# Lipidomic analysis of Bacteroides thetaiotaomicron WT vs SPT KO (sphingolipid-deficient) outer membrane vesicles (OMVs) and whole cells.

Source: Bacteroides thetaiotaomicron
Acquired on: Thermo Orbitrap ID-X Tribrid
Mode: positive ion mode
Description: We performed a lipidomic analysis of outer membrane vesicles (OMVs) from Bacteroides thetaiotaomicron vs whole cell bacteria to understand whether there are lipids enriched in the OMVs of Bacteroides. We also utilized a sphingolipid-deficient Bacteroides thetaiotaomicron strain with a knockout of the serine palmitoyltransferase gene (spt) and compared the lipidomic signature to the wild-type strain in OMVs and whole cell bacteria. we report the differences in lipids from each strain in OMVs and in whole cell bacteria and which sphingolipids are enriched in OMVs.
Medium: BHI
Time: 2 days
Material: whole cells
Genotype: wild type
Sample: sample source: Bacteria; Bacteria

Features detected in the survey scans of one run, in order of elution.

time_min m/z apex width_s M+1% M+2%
7.96 1024.148 3.2e5 4 - -
7.96 1082.235 2.0e5 2 131 -
7.96 1407.474 1.7e5 3 - -
7.96 1432.970 1.4e5 4 - -
7.96 747.460 1.4e5 4 - -
7.96 1407.972 1.3e5 2 - -
7.96 1347.951 1.3e5 3 99 -
7.96 1019.670 1.2e5 7 127 -
7.96 1031.198 1.1e5 4 171 -
7.96 702.954 1.0e5 4 - -
7.97 691.431 3.9e5 5 35 -
7.97 1333.416 3.9e5 4 132 -
7.97 1352.391 3.8e5 3 40 -
7.97 1027.156 3.1e5 3 85 -
7.97 1350.386 3.0e5 4 - -
7.97 1276.962 2.9e5 4 - -
7.97 722.416 2.5e5 4 - -
7.97 1333.237 2.4e5 2 - -
7.97 1300.855 2.4e5 3 - -
7.97 1321.420 2.3e5 2 - -
7.97 1314.476 2.2e5 3 118 -
7.97 1039.182 2.1e5 3 - -
7.97 1350.887 2.1e5 4 116 -
7.97 1326.245 2.1e5 4 - -
7.97 751.418 1.7e5 6 - -
7.97 1020.708 1.4e5 4 - -
7.97 655.668 1.4e5 3 - -
7.97 1378.862 1.3e5 3 - -
7.97 645.344 1.2e5 3 - -
7.97 986.200 1.1e5 2 - -
7.97 722.918 1.0e5 4 - -
7.97 1208.907 9.6e4 3 - -
7.97 1358.952 9.5e4 3 - -
7.97 1008.715 4.3e5 3 103 -
7.97 1013.158 4.0e5 4 130 -
7.97 1334.454 3.6e5 3 - -
7.97 1320.590 3.2e5 2 217 -
7.97 1345.443 3.2e5 3 - -
7.97 1262.975 3.1e5 3 - -
7.97 1333.572 2.8e5 2 - -
